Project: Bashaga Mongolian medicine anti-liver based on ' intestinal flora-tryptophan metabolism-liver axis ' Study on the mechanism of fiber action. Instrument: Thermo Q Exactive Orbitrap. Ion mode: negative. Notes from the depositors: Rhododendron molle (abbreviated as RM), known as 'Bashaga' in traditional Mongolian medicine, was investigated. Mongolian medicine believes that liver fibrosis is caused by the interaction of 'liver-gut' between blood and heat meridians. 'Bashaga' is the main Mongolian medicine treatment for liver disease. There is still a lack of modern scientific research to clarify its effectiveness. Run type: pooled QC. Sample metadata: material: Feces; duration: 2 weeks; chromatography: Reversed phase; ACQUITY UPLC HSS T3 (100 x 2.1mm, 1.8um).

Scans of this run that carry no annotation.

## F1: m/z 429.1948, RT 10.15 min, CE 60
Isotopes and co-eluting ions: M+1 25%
# mz	Relative intensity
99.9245	100
100.9319	15
115.9195	81
116.9271	64

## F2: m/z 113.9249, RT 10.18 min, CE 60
# mz	Relative intensity
97.9300	100
113.9250	14

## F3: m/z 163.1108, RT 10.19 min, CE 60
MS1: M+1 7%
# mz	Relative intensity
54.9220	15
61.9230	17
61.9869	100
68.0660	15
76.9588	18
89.9244	34

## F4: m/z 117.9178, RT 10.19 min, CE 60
# mz	Relative intensity
99.9244	100
100.9245	43
101.9227	14

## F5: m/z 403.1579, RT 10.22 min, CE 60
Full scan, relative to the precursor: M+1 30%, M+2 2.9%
# mz	Relative intensity
99.9244	100
100.9245	5
100.9322	5
115.9194	14
116.9272	42

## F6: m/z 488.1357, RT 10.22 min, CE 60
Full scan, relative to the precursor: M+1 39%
# mz	Relative intensity
61.9869	4
99.9243	100
100.9245	4
100.9317	4
115.9195	20
116.9272	43

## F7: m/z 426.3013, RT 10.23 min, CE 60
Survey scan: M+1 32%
# mz	Relative intensity
72.0079	15
80.8942	15
99.9243	100
115.9192	17
116.9271	57
119.1426	14
145.9471	15
158.0516	16
159.1537	15

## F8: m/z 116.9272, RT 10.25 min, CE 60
# mz	Relative intensity
99.9244	100
100.9245	14
116.9272	12

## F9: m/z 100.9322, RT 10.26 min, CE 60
# mz	Relative intensity
99.9244	100
100.9245	8
100.9322	7
100.9595	2

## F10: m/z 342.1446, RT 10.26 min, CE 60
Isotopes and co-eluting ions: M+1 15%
# mz	Relative intensity
99.9244	100
100.9245	27
115.9195	18
116.9272	91
117.9274	25
163.1126	3
165.1180	4

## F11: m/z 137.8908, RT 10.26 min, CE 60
# mz	Relative intensity
53.9771	4
72.0112	4
79.9740	4
83.9898	4
93.0333	34
94.0366	5
99.9243	100
100.9243	32
101.9227	19
137.8907	18

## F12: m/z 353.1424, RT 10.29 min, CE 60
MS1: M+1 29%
# mz	Relative intensity
99.9246	100
100.9244	12
116.9272	67
132.0509	9
133.1735	11
278.1116	9
285.1624	9

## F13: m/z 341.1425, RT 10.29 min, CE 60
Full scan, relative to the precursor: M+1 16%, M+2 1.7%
# mz	Relative intensity
99.9244	92
100.9245	5
100.9321	6
115.9196	15
116.9272	100
117.9274	6
163.1117	5
164.1153	4

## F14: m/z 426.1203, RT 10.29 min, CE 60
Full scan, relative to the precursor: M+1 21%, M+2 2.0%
# mz	Relative intensity
61.9869	5
99.9244	89
115.9193	19
116.9271	100
139.0427	5
421.6822	4

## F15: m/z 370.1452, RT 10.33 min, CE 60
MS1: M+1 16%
# mz	Relative intensity
61.9869	13
99.9243	100
153.8458	8
205.2015	8

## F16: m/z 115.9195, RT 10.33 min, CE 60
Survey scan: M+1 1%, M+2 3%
# mz	Relative intensity
99.9244	100
100.9244	5
115.9194	16

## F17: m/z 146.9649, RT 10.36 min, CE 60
# mz	Relative intensity
61.9869	100

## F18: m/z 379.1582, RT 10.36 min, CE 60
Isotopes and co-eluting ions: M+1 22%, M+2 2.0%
# mz	Relative intensity
99.9244	100
100.9245	6
100.9323	6
115.9195	20
116.9273	85
117.9273	5

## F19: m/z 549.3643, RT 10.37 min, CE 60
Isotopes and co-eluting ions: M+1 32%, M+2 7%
# mz	Relative intensity
56.6858	65
56.7402	77
59.0124	74
84.8593	87
85.5938	90
91.3816	77
92.3411	100
92.3862	92
119.4574	89
130.2578	81
163.6110	90
191.1554	92
298.2122	84

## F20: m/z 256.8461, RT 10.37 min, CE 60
# mz	Relative intensity
61.9867	7
86.9155	6
99.9244	100
116.9272	60
254.9055	7

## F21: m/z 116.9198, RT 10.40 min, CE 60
# mz	Relative intensity
99.9244	100
100.9245	15

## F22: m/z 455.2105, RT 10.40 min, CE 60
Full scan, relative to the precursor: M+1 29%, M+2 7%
# mz	Relative intensity
71.0124	11
99.9244	100
100.9245	10
100.9321	19
115.9194	66
116.9272	46

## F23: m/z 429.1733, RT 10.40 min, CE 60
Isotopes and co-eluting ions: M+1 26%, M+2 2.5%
# mz	Relative intensity
99.9244	100
100.9247	5
100.9321	9
115.9194	34
116.9271	51

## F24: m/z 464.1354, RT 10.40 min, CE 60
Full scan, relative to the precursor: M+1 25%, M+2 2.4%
# mz	Relative intensity
55.0845	3
96.9585	17
99.9244	95
100.9326	6
115.9193	21
116.9272	100
117.9276	5
189.9642	4
231.9105	5
454.0226	4

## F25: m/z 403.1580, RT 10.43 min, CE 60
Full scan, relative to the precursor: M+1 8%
# mz	Relative intensity
72.0762	5
99.9245	100
115.9192	8
116.9271	38
236.8201	6
281.8387	7

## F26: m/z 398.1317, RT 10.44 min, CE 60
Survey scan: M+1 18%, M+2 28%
# mz	Relative intensity
51.0326	5
67.0982	5
69.0044	5
99.9243	100
100.9246	5
115.9193	6
118.8984	68
329.2504	5

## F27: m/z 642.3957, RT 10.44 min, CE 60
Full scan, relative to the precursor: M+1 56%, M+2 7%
# mz	Relative intensity
99.9244	100
111.0235	5
115.9194	6
155.1450	5
277.7780	4
498.1047	6

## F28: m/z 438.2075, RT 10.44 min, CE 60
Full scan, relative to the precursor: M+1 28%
# mz	Relative intensity
99.9243	100
115.9193	5
117.9681	5
194.2090	4

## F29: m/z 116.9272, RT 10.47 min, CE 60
# mz	Relative intensity
99.9244	100
100.9245	16
116.9270	9

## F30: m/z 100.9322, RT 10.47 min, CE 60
# mz	Relative intensity
99.9244	100
100.9245	9
100.9322	6
100.9594	1

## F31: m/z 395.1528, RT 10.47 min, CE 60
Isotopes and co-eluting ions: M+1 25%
# mz	Relative intensity
57.9545	8
99.9242	88
100.9320	19
115.9196	100

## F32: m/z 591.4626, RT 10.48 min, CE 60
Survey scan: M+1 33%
# mz	Relative intensity
50.6931	18
51.4742	17
55.6433	19
56.0986	20
56.2426	24
60.6828	23
92.3386	45
92.3449	100
129.8399	22
139.5639	24
189.2487	24
208.4130	24
238.5822	25
547.1705	27

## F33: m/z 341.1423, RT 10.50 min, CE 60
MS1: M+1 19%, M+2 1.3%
# mz	Relative intensity
99.9243	86
100.9243	9
100.9317	4
115.9194	12
116.9272	100
117.9277	6

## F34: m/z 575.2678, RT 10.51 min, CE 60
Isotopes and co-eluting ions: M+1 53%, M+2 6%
# mz	Relative intensity
99.9242	100
115.9195	18
116.9273	27
339.7812	19
411.5001	17
443.1740	21

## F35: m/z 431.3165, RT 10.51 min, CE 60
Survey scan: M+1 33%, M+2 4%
# mz	Relative intensity
61.9868	13
94.9254	9
95.9997	10
97.9743	9
98.9315	9
107.0490	98
122.0358	23
135.0439	100
226.1898	10

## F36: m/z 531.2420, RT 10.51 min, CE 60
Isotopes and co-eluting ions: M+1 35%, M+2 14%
# mz	Relative intensity
91.4095	17
92.3426	100
99.5241	18
99.9244	95
106.5679	17
111.4386	18
115.9195	25
116.9273	20
117.7795	19
133.8121	17

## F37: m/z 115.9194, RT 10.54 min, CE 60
# mz	Relative intensity
99.9244	100
100.9245	5
115.9194	10

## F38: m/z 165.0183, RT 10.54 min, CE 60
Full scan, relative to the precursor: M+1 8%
# mz	Relative intensity
54.8133	70
64.0818	79
69.4204	76
88.6849	75
92.3426	100
98.2264	84

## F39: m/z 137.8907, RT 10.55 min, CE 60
# mz	Relative intensity
93.0333	34
94.0363	5
99.9245	100
100.9245	34
101.9228	15
137.8906	14

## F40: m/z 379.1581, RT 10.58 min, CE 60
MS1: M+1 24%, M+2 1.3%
# mz	Relative intensity
99.9244	100
100.9245	5
100.9321	8
115.9192	16
116.9272	80
117.9270	5

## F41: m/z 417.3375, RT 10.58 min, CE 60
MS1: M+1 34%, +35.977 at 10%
# mz	Relative intensity
78.3002	18
81.5597	22
92.3421	100
99.0472	21
104.0450	22
106.3836	22
159.2535	25

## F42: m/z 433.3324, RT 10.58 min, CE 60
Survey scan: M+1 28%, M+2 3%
# mz	Relative intensity
52.8339	83
56.2072	74
58.7685	82
68.3468	90
108.3097	88
110.4332	87
176.3070	91
200.1840	100
271.5455	95

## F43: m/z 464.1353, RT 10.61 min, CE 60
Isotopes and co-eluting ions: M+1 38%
# mz	Relative intensity
61.9868	19
96.9587	15
99.9242	100
115.9191	17
116.9271	99

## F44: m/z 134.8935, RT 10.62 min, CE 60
# mz	Relative intensity
99.9244	100
100.9244	12
134.8934	45

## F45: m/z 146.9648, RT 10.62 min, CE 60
# mz	Relative intensity
61.9869	100

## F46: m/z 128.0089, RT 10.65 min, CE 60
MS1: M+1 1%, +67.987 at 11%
# mz	Relative intensity
54.7500	21
70.4442	23
74.8772	25
92.3448	100
99.9243	33
114.4790	26

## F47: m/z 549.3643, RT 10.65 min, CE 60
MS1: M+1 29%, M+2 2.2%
# mz	Relative intensity
59.0123	79
83.8694	94
317.2106	100
358.7513	87
388.8197	100

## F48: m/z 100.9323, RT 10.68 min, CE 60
# mz	Relative intensity
99.9244	100
100.9245	8
100.9322	8
100.9596	2

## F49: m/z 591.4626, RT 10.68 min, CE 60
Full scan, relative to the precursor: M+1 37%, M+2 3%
# mz	Relative intensity
51.0360	56
61.9868	81
71.0635	54
296.2381	68
521.0535	100

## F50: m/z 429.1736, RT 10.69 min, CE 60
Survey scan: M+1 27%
# mz	Relative intensity
61.9868	11
64.9113	7
99.9244	100
115.9197	34
116.9272	36
359.9272	7

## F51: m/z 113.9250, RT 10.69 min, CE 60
# mz	Relative intensity
97.9299	100
113.9249	20

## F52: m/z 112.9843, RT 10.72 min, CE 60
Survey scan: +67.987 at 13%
# mz	Relative intensity
97.9300	100

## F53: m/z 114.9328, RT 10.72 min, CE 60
# mz	Relative intensity
97.9299	5
99.9244	100

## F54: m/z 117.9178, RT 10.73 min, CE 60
# mz	Relative intensity
99.9244	100
100.9245	51
101.9227	19
101.9287	4
117.9178	5

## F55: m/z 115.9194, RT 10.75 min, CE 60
# mz	Relative intensity
99.9244	100
100.9245	6
115.9194	9

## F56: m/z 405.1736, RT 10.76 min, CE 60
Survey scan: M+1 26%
# mz	Relative intensity
99.9244	100
100.9323	3
115.9193	15
116.9273	76
117.9275	4
372.8043	3

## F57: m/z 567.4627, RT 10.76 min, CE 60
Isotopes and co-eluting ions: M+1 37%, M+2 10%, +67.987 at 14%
# mz	Relative intensity
61.9868	100
73.0097	79
139.9304	81
237.2871	92

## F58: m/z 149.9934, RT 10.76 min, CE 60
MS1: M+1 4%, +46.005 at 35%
# mz	Relative intensity
73.6115	11
75.3109	12
79.5496	10
82.5254	14
91.8331	11
95.4174	12
101.5430	12
118.8984	100

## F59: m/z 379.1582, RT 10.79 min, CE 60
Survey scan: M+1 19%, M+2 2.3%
# mz	Relative intensity
51.0443	8
63.8927	8
88.0931	9
99.9242	100
115.9194	21
116.9270	73
183.0117	12

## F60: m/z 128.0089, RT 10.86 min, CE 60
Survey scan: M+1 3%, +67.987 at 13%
# mz	Relative intensity
51.0845	74
54.5458	54
70.3175	74
92.3424	83
99.9242	100
118.6618	76

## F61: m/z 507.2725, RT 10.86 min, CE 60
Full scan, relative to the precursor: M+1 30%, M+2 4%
# mz	Relative intensity
78.9575	100
96.1107	15
96.9986	14
118.8582	14
262.8034	16
262.8412	16
424.6798	16

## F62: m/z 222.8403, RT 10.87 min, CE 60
# mz	Relative intensity
99.9244	100
188.2246	10
214.9277	9
220.7458	9

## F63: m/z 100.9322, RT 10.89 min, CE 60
# mz	Relative intensity
99.9244	100
100.9246	8
100.9322	8
100.9593	2
